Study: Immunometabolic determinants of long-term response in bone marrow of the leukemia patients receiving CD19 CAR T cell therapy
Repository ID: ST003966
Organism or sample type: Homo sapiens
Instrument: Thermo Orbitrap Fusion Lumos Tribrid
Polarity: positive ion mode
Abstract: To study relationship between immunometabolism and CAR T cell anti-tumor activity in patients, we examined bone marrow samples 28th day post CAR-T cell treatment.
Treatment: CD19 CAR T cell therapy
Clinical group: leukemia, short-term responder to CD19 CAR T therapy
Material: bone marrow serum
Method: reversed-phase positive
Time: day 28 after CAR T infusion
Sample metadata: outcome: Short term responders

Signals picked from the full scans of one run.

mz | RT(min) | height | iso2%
463.3082 | 11.45 | 6.4e5 | -
547.4336 | 11.45 | 6.4e5 | -
363.1783 | 11.45 | 6.4e5 | -
548.3428 | 11.45 | 6.1e5 | -
346.2224 | 11.46 | 5.0e6 | -
517.3866 | 11.46 | 3.8e6 | -
406.2438 | 11.46 | 2.2e6 | -
418.2439 | 11.46 | 2.2e6 | -
999.2890 | 11.46 | 1.6e6 | -
474.3062 | 11.46 | 1.4e6 | -
444.2957 | 11.46 | 1.3e6 | -
674.4830 | 11.46 | 1.3e6 | -
330.1912 | 11.46 | 1.2e6 | -
316.1757 | 11.46 | 1.1e6 | -
488.2854 | 11.46 | 1.1e6 | -
400.2332 | 11.46 | 1.0e6 | -
423.1994 | 11.46 | 1.0e6 | -
506.2961 | 11.46 | 1.0e6 | -
423.2359 | 11.46 | 9.9e5 | -
436.2543 | 11.46 | 9.8e5 | -
400.2695 | 11.46 | 9.5e5 | -
518.2961 | 11.46 | 9.4e5 | -
437.2149 | 11.46 | 9.1e5 | -
320.1704 | 11.46 | 8.8e5 | -
478.2646 | 11.46 | 8.6e5 | -
238.1440 | 11.46 | 7.8e5 | -
504.2807 | 11.46 | 7.8e5 | -
542.4776 | 11.46 | 6.7e5 | -
511.2881 | 11.46 | 6.6e5 | -
385.1838 | 11.46 | 6.5e5 | -
437.2519 | 11.46 | 6.3e5 | -
539.2829 | 11.46 | 6.2e5 | -
217.1047 | 11.47 | 1.4e6 | -
266.1386 | 11.47 | 9.8e5 | -
306.1914 | 11.47 | 8.8e5 | -
522.2895 | 11.47 | 7.0e5 | -
481.2411 | 11.48 | 1.0e6 | -
350.3264 | 11.48 | 7.4e5 | -
428.3004 | 11.48 | 6.5e5 | -
372.2380 | 11.48 | 1.2e6 | -
390.2123 | 11.48 | 1.1e6 | -
386.2174 | 11.48 | 9.1e5 | -
297.1696 | 11.48 | 6.0e5 | -
431.3521 | 11.49 | 1.3e6 | -
421.3679 | 11.49 | 9.3e5 | -
1001.2866 | 11.49 | 9.1e5 | -
283.1539 | 11.49 | 6.2e5 | -
378.2123 | 11.50 | 1.7e6 | -
446.3115 | 11.50 | 1.0e6 | -
363.2206 | 11.50 | 7.4e5 | -
116.9719 | 11.50 | 6.9e5 | -
156.9906 | 11.50 | 6.1e5 | -
269.1382 | 11.51 | 8.0e5 | -
381.2266 | 11.51 | 6.4e5 | -
361.2416 | 11.51 | 5.9e5 | -
166.9888 | 11.51 | 5.7e5 | -
234.1490 | 11.52 | 5.9e5 | -
468.4412 | 11.53 | 2.3e6 | -
341.3051 | 11.53 | 1.8e6 | -
733.5172 | 11.53 | 8.1e5 | -
767.5396 | 11.53 | 7.2e5 | -
402.2125 | 11.53 | 6.8e5 | -
523.4358 | 11.54 | 1.7e6 | -
423.3838 | 11.54 | 1.7e6 | -
387.2754 | 11.54 | 1.2e6 | -
689.4928 | 11.54 | 1.1e6 | -
494.2958 | 11.54 | 6.8e5 | -
451.2306 | 11.54 | 6.4e5 | -
635.4858 | 11.54 | 6.3e5 | -
190.0009 | 11.54 | 5.8e5 | -
750.5440 | 11.54 | 5.6e5 | -
667.4787 | 11.56 | 8.0e5 | -
610.1842 | 11.57 | 1.5e6 | 52
623.4530 | 11.58 | 1.5e6 | -
645.4657 | 11.58 | 1.3e6 | -
674.4835 | 11.58 | 1.1e6 | -
641.1904 | 11.58 | 1.1e6 | -
629.2347 | 11.58 | 8.4e5 | -
605.2371 | 11.58 | 8.2e5 | -
581.2396 | 11.59 | 4.3e6 | -
1169.5309 | 11.59 | 2.7e6 | 27
607.2527 | 11.59 | 2.4e6 | -
283.1077 | 11.59 | 2.2e6 | -
285.1234 | 11.59 | 1.6e6 | -
1168.5232 | 11.59 | 1.4e6 | -
284.1155 | 11.59 | 1.3e6 | -
667.1856 | 11.59 | 7.4e5 | -
642.1891 | 11.60 | 2.3e6 | -
603.2215 | 11.60 | 1.6e6 | -
601.4402 | 11.60 | 1.4e6 | -
683.2157 | 11.60 | 9.5e5 | -
578.4862 | 11.61 | 1.5e6 | -
281.2475 | 11.61 | 1.2e6 | -
579.4264 | 11.61 | 1.1e6 | -
766.5373 | 11.61 | 9.4e5 | -
478.1974 | 11.61 | 6.7e5 | -
393.1887 | 11.61 | 5.6e5 | -
587.4285 | 11.62 | 1.2e6 | -
299.2583 | 11.62 | 8.7e5 | -
613.4440 | 11.62 | 5.8e5 | -
